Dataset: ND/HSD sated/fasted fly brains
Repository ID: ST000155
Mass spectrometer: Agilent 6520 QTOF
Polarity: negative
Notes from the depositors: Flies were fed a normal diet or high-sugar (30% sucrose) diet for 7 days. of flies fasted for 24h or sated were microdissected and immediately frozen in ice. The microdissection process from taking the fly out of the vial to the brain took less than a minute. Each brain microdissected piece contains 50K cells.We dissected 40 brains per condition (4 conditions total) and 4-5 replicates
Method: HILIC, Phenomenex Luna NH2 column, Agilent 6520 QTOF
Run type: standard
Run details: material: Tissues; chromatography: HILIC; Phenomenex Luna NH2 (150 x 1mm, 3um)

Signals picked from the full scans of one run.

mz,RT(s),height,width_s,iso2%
176.930,115,1.1e3,36,-
352.856,115,9.6e2,33,-
268.901,115,7.8e2,9,-
173.077,115,5.7e2,25,-
188.939,116,8.5e2,33,-
254.957,116,8.1e2,24,-
196.903,116,7.1e2,7,-
951.579,116,6.2e2,15,-
268.898,116,6.0e2,18,-
137.934,116,5.2e2,22,-
624.578,118,7.5e2,32,-
287.913,119,6.0e2,6,-
628.560,120,7.1e2,22,-
362.286,121,7.2e2,8,-
915.597,121,5.2e2,17,-
311.082,122,8.7e2,11,-
374.295,123,5.9e2,8,-
246.937,123,5.8e2,11,-
300.923,123,5.3e2,7,-
627.559,124,1.3e3,29,46
397.350,124,1.2e3,28,-
621.319,124,8.9e2,14,-
254.904,124,7.2e2,39,-
573.494,124,6.4e2,30,-
281.123,126,9.1e2,29,-
204.912,126,8.0e2,29,-
601.530,127,1.1e3,7,-
651.604,127,6.8e2,27,-
239.062,127,6.2e2,6,-
352.321,128,8.6e2,21,-
310.311,129,6.6e2,21,-
572.499,129,5.3e2,31,-
367.212,129,5.1e2,18,-
535.520,130,9.9e2,29,-
595.541,130,9.5e2,19,-
269.037,130,8.3e2,10,-
591.584,130,8.2e2,20,-
368.329,130,7.8e2,17,-
243.178,130,7.8e2,26,-
405.313,130,7.7e2,16,-
225.056,130,6.1e2,11,-
223.079,130,5.7e2,7,-
336.898,130,5.6e2,7,-
350.306,131,1.1e3,34,-
269.032,131,8.1e2,12,-
209.067,131,5.5e2,21,-
357.336,132,1.3e3,19,-
223.028,132,8.0e2,14,-
285.047,132,5.3e2,8,-
334.310,133,1.3e3,24,-
270.884,133,1.2e3,10,-
311.082,133,1.0e3,4,-
398.330,133,6.0e2,27,-
187.970,133,5.8e2,8,-
591.577,134,9.8e2,6,-
251.112,134,7.0e2,15,-
362.284,134,5.6e2,6,-
256.237,136,5.6e2,8,-
364.357,137,1.0e3,20,-
223.025,137,7.4e2,15,-
225.061,137,7.2e2,15,-
269.036,138,8.0e2,5,-
352.853,138,7.3e2,16,-
386.814,138,5.1e2,14,-
348.323,139,6.1e2,25,-
204.913,142,5.3e2,19,-
246.934,143,5.6e2,9,-
333.135,143,5.1e2,6,-
388.815,144,7.5e2,24,-
386.820,144,6.1e2,9,-
368.323,145,1.1e3,10,-
193.047,146,7.4e2,7,-
269.033,146,7.3e2,5,-
1003.923,146,6.9e2,20,-
150.068,146,5.5e2,8,-
571.499,146,5.1e2,7,-
208.071,147,1.1e3,9,-
230.916,147,9.6e2,18,-
414.829,147,9.1e2,5,-
316.878,147,7.0e2,27,-
585.337,147,5.4e2,10,-
345.017,147,5.2e2,11,-
187.972,148,1.3e3,14,-
253.023,148,1.1e3,12,-
706.996,148,7.8e2,35,-
807.988,148,6.7e2,22,-
276.880,148,6.6e2,7,-
390.815,148,6.6e2,35,-
550.760,148,5.5e2,7,-
452.815,149,1.3e3,12,-
691.975,149,1.2e3,22,-
247.050,149,1.2e3,11,-
392.846,149,1.1e3,6,-
177.039,149,1.1e3,12,-
311.900,149,8.8e2,9,-
246.939,149,8.8e2,10,-
306.903,149,8.1e2,9,-
512.780,149,7.0e2,9,-
492.804,149,5.8e2,8,-
196.933,149,5.4e2,10,-
211.045,150,1.3e3,16,-
138.937,150,1.1e3,14,-
332.881,150,1.0e3,12,-
135.047,150,9.3e2,16,-
312.899,150,8.2e2,10,-
855.978,150,8.1e2,19,-
430.826,150,7.8e2,9,-
1010.033,150,6.8e2,9,-
411.103,150,6.1e2,5,-
350.914,150,5.6e2,9,-
255.089,151,1.3e3,39,-
198.954,151,1.0e3,13,-
940.002,151,1.0e3,15,-
256.235,151,9.3e2,25,-
269.037,151,8.7e2,9,-
188.964,151,7.8e2,7,-
353.855,151,7.3e2,10,-
390.964,151,6.0e2,10,-
590.757,151,5.9e2,7,-
454.811,151,5.6e2,12,-
137.936,152,1.3e3,12,-
214.912,152,1.2e3,14,-
261.063,152,1.2e3,15,-
969.001,152,1.0e3,16,-
227.201,152,7.7e2,55,-
866.009,152,7.3e2,18,-
202.054,152,6.9e2,10,-
962.999,152,6.4e2,14,-
1034.996,152,5.8e2,18,-
216.921,152,5.6e2,15,-
335.901,153,1.1e3,12,-
345.010,153,8.0e2,9,-
356.846,153,6.0e2,6,-
404.982,153,5.3e2,11,-
208.940,154,6.6e2,8,-
380.882,154,5.6e2,11,-
360.876,154,5.4e2,6,-
272.881,154,5.4e2,46,-
271.159,155,1.1e3,4,-
212.911,155,6.2e2,15,-
416.087,155,6.1e2,12,-
138.018,155,6.0e2,36,-
1010.022,155,5.8e2,25,-
350.857,155,5.4e2,13,-
1031.979,156,1.1e3,19,-
199.170,156,1.0e3,33,-
397.107,156,8.4e2,8,-
1042.039,156,7.3e2,43,-
827.990,156,6.8e2,20,-
283.082,156,5.3e2,12,-
115.076,157,1.2e3,23,-
193.051,157,1.0e3,7,-
285.096,157,9.2e2,7,-
461.310,157,7.0e2,10,-
112.984,157,6.1e2,19,-
1036.055,157,5.5e2,11,-
333.134,157,5.3e2,12,-
381.115,158,1.1e3,6,-
264.159,159,8.1e2,11,-
435.083,161,1.1e3,11,-
386.817,161,5.6e2,31,-
288.911,162,6.3e2,10,-
185.155,162,5.4e2,19,-
247.050,165,8.9e2,7,-
234.920,166,7.4e2,25,-
312.908,167,6.0e2,8,-
261.059,168,7.6e2,33,-
212.912,168,6.3e2,8,-
288.909,173,9.1e2,8,-
120.039,175,9.8e2,20,-
411.106,177,1.0e3,26,-
254.904,177,7.3e2,22,-
230.987,177,5.2e2,15,-
305.081,178,1.2e3,7,-
174.057,178,5.7e2,14,-
256.089,178,5.5e2,9,-
193.055,179,9.9e2,20,-
727.985,179,5.3e2,12,-
1042.042,181,6.0e2,46,-
1003.922,181,5.5e2,14,-
375.132,183,1.3e3,26,-
209.064,185,5.9e2,5,-
285.047,186,8.3e2,14,-
354.848,186,5.6e2,12,-
233.923,187,8.4e2,22,-
254.906,187,8.3e2,6,-
137.935,188,5.9e2,31,-
129.093,190,8.8e2,10,-
310.901,191,5.4e2,45,-
254.903,192,1.2e3,15,-
233.920,192,9.0e2,6,-
193.051,193,9.9e2,8,-
230.982,195,5.9e2,7,-
205.161,195,5.8e2,10,-
119.975,195,5.3e2,15,-
288.907,196,1.1e3,26,-
233.045,196,9.8e2,24,-
233.923,197,1.0e3,32,-
254.959,197,7.5e2,11,-
272.877,197,6.0e2,44,-
